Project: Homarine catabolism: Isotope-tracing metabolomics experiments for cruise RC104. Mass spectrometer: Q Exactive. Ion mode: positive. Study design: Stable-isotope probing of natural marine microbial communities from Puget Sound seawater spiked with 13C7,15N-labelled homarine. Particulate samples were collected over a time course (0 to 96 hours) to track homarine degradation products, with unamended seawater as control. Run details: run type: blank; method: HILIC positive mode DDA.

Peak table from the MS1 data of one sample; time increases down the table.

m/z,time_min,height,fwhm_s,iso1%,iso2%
823.2932,24.85,6.9e4,10,-,-
426.8489,24.85,6.6e4,15,-,-
189.9573,24.85,5.9e4,5,-,-
62.0608,24.85,4.8e4,6,-,-
116.0020,24.85,4.6e4,8,-,-
128.9698,24.87,1.0e5,9,-,-
866.7563,24.87,8.8e4,7,-,-
605.7921,24.88,7.0e4,17,-,-
488.8299,24.88,5.9e4,4,-,-
84.9641,24.88,5.8e4,14,-,-
667.7919,24.89,9.2e4,7,-,-
278.1011,24.90,5.9e4,12,-,-
865.2855,24.90,4.9e4,4,-,-
84.0118,24.90,3.6e4,9,-,-
165.0701,24.92,5.5e4,5,-,-
89.0717,24.92,3.7e4,6,-,-
707.8108,24.93,1.7e5,4,-,-
83.5364,24.94,1.5e5,11,-,-
336.8976,24.94,6.0e4,5,-,-
111.0393,24.96,1.8e5,3,-,-
